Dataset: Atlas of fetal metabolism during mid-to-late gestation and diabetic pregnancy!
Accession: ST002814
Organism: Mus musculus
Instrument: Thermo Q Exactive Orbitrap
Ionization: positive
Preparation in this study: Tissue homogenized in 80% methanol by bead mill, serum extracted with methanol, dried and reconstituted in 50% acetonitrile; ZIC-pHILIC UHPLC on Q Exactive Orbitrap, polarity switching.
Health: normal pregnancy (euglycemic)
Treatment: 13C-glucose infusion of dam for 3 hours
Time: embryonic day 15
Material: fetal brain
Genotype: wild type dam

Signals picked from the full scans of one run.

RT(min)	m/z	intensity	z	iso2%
6.30	144.065	4.4e4	-	-
6.30	154.044	4.2e4	-	-
6.30	224.112	4.1e4	-	-
6.30	199.168	3.9e4	-	-
6.30	270.118	3.5e4	-	-
6.30	158.153	3.4e4	-	-
6.36	154.989	1.2e5	-	-
6.36	163.091	9.3e4	-	-
6.36	139.017	8.2e4	-	-
6.36	160.120	6.8e4	-	-
6.36	386.194	6.4e4	-	-
6.36	176.104	6.1e4	-	-
6.36	362.119	5.7e4	-	-
6.36	146.980	4.0e4	-	-
6.36	291.020	3.9e4	-	-
6.36	178.107	3.9e4	-	-
6.36	408.175	3.3e4	-	-
6.36	334.138	3.1e4	-	-
6.41	269.038	1.7e5	-	-
6.41	160.113	1.6e5	-	-
6.41	596.214	1.3e5	1	-
6.41	144.101	9.1e4	-	-
6.41	183.043	7.8e4	-	-
6.41	175.132	6.8e4	-	-
6.41	213.015	6.3e4	-	-
6.41	230.041	5.7e4	-	-
6.41	112.076	4.3e4	-	-
6.41	480.125	4.3e4	-	-
6.41	129.066	3.6e4	-	-
6.41	275.134	3.4e4	-	-
6.46	262.128	7.6e4	-	-
6.46	279.117	3.3e4	-	-
6.46	250.073	2.9e4	-	-
6.46	327.007	2.8e4	-	-
6.51	202.070	1.8e5	1	16
6.51	259.091	1.4e5	-	-
6.51	180.086	1.4e5	-	-
6.51	256.164	9.7e4	-	-
6.51	198.096	6.2e4	-	-
6.51	342.200	5.2e4	-	-
6.51	330.128	5.0e4	-	-
6.51	168.076	4.9e4	-	-
6.51	260.073	4.9e4	-	-
6.51	254.068	4.4e4	-	-
6.51	220.081	4.2e4	-	-
6.51	276.154	3.0e4	-	-
6.51	104.082	2.9e4	-	-
6.51	351.156	2.5e4	-	-
6.51	218.101	2.1e4	-	-
6.51	118.100	2.0e4	-	-
6.57	192.049	1.7e5	-	-
6.57	225.071	1.1e5	-	-
6.57	248.112	6.5e4	-	-
6.57	164.066	5.8e4	-	-
6.57	156.101	4.3e4	-	-
6.57	210.060	4.2e4	-	-
6.57	220.063	3.8e4	-	-
6.57	170.116	3.2e4	-	-
6.57	208.044	3.2e4	-	-
6.57	152.127	2.7e4	-	-
6.57	155.106	2.4e4	-	-
6.57	305.126	1.9e4	-	-
6.57	180.159	1.9e4	-	-
6.57	170.068	1.7e4	-	-
6.57	215.138	1.6e4	-	-
6.62	344.087	1.1e5	-	-
6.62	440.203	1.1e5	-	-
6.62	332.074	9.7e4	-	-
6.62	200.112	5.3e4	-	-
6.62	533.192	1.9e4	-	-
6.62	192.065	1.8e4	-	-
6.67	164.029	1.8e5	-	-
6.67	212.059	1.7e5	-	-
6.67	120.029	1.4e5	-	-
6.67	277.088	7.2e4	-	-
6.67	350.100	6.3e4	-	-
6.67	209.068	6.0e4	-	-
6.67	212.137	5.3e4	-	-
6.67	252.107	5.1e4	-	-
6.67	423.181	4.5e4	-	-
6.67	375.115	4.1e4	-	-
6.67	382.198	3.8e4	-	-
6.67	416.154	3.7e4	-	-
6.67	372.082	3.4e4	-	-
6.67	288.137	3.3e4	-	-
6.67	345.167	3.3e4	-	-
6.67	158.081	3.3e4	-	-
6.67	251.053	2.4e4	-	-
6.67	365.205	2.3e4	-	-
6.67	305.068	1.9e4	-	-
6.73	211.088	1.4e5	-	-
6.73	176.127	1.1e5	-	-
6.73	215.093	1.1e5	-	-
6.73	274.091	8.4e4	-	-
6.73	221.041	6.4e4	-	-
6.73	208.077	5.3e4	-	-
6.73	422.103	5.0e4	-	-
6.73	195.087	4.8e4	-	-
6.73	219.097	4.6e4	-	-
6.73	212.053	4.5e4	-	-
6.73	304.099	4.4e4	-	-
6.73	286.105	4.0e4	-	-
6.73	228.122	3.8e4	-	-
6.73	189.106	3.4e4	-	-
6.73	327.102	3.0e4	-	-
6.73	261.154	2.6e4	-	-
6.73	439.208	2.6e4	-	-
6.73	190.118	1.8e4	-	-
6.73	283.120	1.6e4	-	-
6.78	120.056	2.1e5	-	-
6.78	205.117	2.0e5	-	-
6.78	332.093	1.9e5	-	-
6.78	120.048	1.8e5	-	-
6.78	212.086	1.6e5	-	-
6.78	380.149	1.5e5	1	-
6.78	314.083	1.2e5	-	-
6.78	198.042	1.2e5	-	-
6.78	302.143	9.7e4	-	-
6.78	232.042	9.5e4	-	-
6.78	120.170	9.0e4	-	-
6.78	117.066	8.3e4	-	-
6.78	212.108	8.0e4	-	-
6.78	396.127	7.6e4	-	-
6.78	212.074	7.5e4	-	-
6.78	213.084	7.3e4	-	-
6.78	346.123	6.0e4	-	-
6.78	187.107	5.9e4	-	-
6.78	310.129	5.7e4	-	-
6.78	155.042	5.6e4	-	-
6.78	292.101	5.5e4	-	-
6.78	212.117	5.5e4	-	-
6.78	411.159	5.4e4	-	-
6.78	260.171	4.7e4	-	-
6.78	102.066	4.0e4	-	-
6.78	176.091	4.0e4	-	-
6.78	429.157	3.7e4	-	-
6.78	432.234	3.6e4	-	-
6.78	374.164	3.5e4	-	-
6.78	237.076	3.4e4	-	-
6.78	230.026	3.2e4	-	-
6.78	193.133	3.1e4	-	-
6.78	212.340	2.7e4	-	-
6.78	360.138	2.6e4	-	-
6.78	200.102	2.4e4	-	-
6.78	102.028	2.4e4	-	-
6.78	169.133	2.2e4	-	-
6.78	543.180	2.1e4	-	-
6.78	171.137	2.0e4	-	-
6.78	284.293	1.9e4	-	-
6.78	441.207	1.8e4	-	-
6.83	358.195	2.0e5	1	-
6.83	84.045	1.2e5	-	-
6.83	503.206	1.1e5	-	-
6.83	429.169	1.0e5	-	-
6.83	212.176	9.7e4	-	-
6.83	239.123	9.6e4	-	-
6.83	384.148	9.4e4	-	-
6.83	302.133	9.3e4	-	-
6.83	236.072	9.2e4	-	-
6.83	181.032	8.7e4	-	-
6.83	174.075	7.8e4	-	-
6.83	204.097	5.3e4	-	-
6.83	212.077	4.5e4	-	-
6.83	212.013	4.3e4	-	-
6.83	441.153	4.2e4	-	-
6.83	487.277	4.1e4	-	-
6.83	231.096	3.7e4	-	-
6.83	373.206	3.3e4	-	-
6.83	268.084	2.9e4	-	-
6.83	177.068	2.4e4	-	-
6.83	304.149	2.2e4	-	-
6.83	252.046	1.8e4	-	-
6.83	240.089	1.7e4	-	-
6.88	279.046	1.7e5	-	-
6.88	290.133	1.6e5	1	-
6.88	213.093	1.4e5	-	-
6.88	120.072	1.3e5	-	-
6.88	401.212	1.1e5	-	-
6.88	266.122	1.0e5	-	-
6.88	119.960	8.7e4	-	-
6.88	120.054	7.9e4	-	-
6.88	330.138	5.4e4	-	-
6.88	474.159	5.3e4	-	-
6.88	245.112	4.6e4	-	-
6.88	208.063	3.9e4	-	-
6.88	502.273	3.4e4	-	-
6.88	186.123	3.3e4	-	-
6.88	210.096	2.6e4	-	-
6.88	128.070	1.6e4	-	-
6.93	773.074	1.8e5	-	-
6.93	398.031	1.5e5	-	-
6.93	523.046	1.5e5	-	-
6.93	212.103	1.3e5	-	-
6.93	120.084	1.1e5	-	-
6.93	148.060	7.6e4	-	-
6.93	212.111	7.2e4	-	-
6.93	233.112	6.8e4	-	-
6.93	173.091	5.7e4	-	-
6.93	228.107	5.7e4	-	-
6.93	308.089	5.2e4	-	-
